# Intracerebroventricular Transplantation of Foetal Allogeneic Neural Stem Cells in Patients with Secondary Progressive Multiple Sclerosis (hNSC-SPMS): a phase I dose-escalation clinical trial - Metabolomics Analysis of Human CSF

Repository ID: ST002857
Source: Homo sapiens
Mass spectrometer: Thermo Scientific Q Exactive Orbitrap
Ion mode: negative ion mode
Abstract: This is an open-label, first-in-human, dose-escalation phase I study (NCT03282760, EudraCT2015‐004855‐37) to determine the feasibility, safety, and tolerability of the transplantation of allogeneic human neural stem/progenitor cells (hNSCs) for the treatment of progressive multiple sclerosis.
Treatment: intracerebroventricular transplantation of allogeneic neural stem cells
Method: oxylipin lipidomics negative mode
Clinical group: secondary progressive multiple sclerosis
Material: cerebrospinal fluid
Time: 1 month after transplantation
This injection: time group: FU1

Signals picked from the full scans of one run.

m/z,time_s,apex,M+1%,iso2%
689.0925,307,3.0e4,-,-
317.0546,307,2.3e4,-,-
153.0660,307,2.3e4,-,-
315.0581,307,1.6e5,-,-
647.1097,307,1.3e5,59,75
659.0275,307,1.2e5,60,44
623.1263,307,7.9e4,43,28
725.3232,307,7.3e4,37,-
701.1657,307,4.9e4,52,-
641.0171,307,4.3e4,-,-
316.0572,307,3.4e4,-,-
611.1339,307,3.2e4,63,-
691.3987,307,3.0e4,-,-
638.1261,307,2.8e4,-,-
525.0414,307,2.2e4,-,-
582.0493,307,2.2e4,-,-
257.2123,308,2.7e4,-,-
369.1411,309,8.2e4,21,-
415.1469,309,2.7e4,-,-
583.2566,309,1.5e5,36,-
333.1383,309,8.4e4,-,-
351.2214,309,3.9e4,-,-
605.2385,309,2.7e4,-,-
363.2215,310,8.6e4,18,-
613.0756,310,6.0e4,55,36
553.0366,311,3.0e4,37,-
357.0142,311,2.8e5,23,18
597.0815,311,1.9e5,49,32
643.0868,311,6.9e4,58,36
431.1236,311,4.6e4,-,-
299.2593,311,4.2e4,-,-
353.2161,311,3.2e4,-,-
477.3702,311,2.7e4,-,-
523.0624,312,2.9e5,47,31
271.2282,312,1.1e5,17,-
224.0322,312,6.4e4,-,-
559.0391,312,5.7e4,51,62
433.0115,312,4.0e4,32,-
569.0678,312,4.0e4,58,-
633.0578,312,3.4e4,52,72
434.3045,312,2.5e4,-,-
451.0231,312,2.4e4,-,-
733.1376,313,1.0e5,65,47
531.3177,313,6.6e4,28,-
321.2106,314,1.1e5,21,-
723.1083,314,2.9e4,51,63
395.2473,314,2.4e4,-,-
387.0612,314,3.0e5,28,18
573.0908,315,8.2e4,47,-
475.3643,315,4.8e4,-,-
576.0887,315,2.1e4,-,-
269.1510,316,2.7e4,-,-
284.9747,316,2.2e4,-,-
387.0970,317,1.1e5,-,-
239.6692,317,2.8e5,-,-
223.6759,317,2.4e5,-,-
164.8175,317,2.4e5,-,-
242.0386,317,1.6e5,-,-
103.0387,317,1.6e5,-,-
224.6709,317,1.5e5,-,-
582.6047,317,1.4e5,-,-
296.5111,317,1.2e5,-,-
159.9746,317,1.1e5,-,-
282.9945,317,1.1e5,-,-
381.0535,317,1.0e5,-,-
301.0412,317,2.5e5,-,-
150.9877,317,2.2e5,-,-
167.0191,317,1.7e5,-,-
224.6754,317,1.3e5,-,-
598.1305,317,1.3e5,-,-
210.0661,317,1.0e5,-,-
118.9611,317,8.0e4,-,-
226.0072,317,7.5e4,-,-
165.2615,318,2.6e5,-,-
240.6638,318,1.6e5,-,-
243.0353,318,1.4e5,-,-
221.0484,318,1.4e5,-,-
284.0850,318,1.2e5,-,-
579.6721,318,9.3e4,-,-
164.8203,318,1.5e5,-,-
240.6690,318,1.1e5,-,-
579.6914,318,9.9e4,-,-
311.0995,318,8.6e4,-,-
287.0619,318,1.6e5,-,-
643.1408,318,1.5e5,-,-
239.6752,318,1.5e5,-,-
639.1822,318,1.2e5,-,-
433.0664,318,1.2e5,-,-
531.0462,319,1.1e5,-,-
133.0678,319,9.3e4,-,-
201.0376,319,6.0e4,-,-
391.0191,319,2.2e5,-,-
449.3118,319,1.6e5,-,-
553.1094,319,1.5e5,55,-
599.1141,319,1.5e5,-,-
731.0674,319,1.0e5,-,-
656.1600,319,8.6e4,-,-
507.0307,319,8.0e4,-,-
567.0887,319,2.8e5,51,27
659.0264,319,8.9e4,-,-
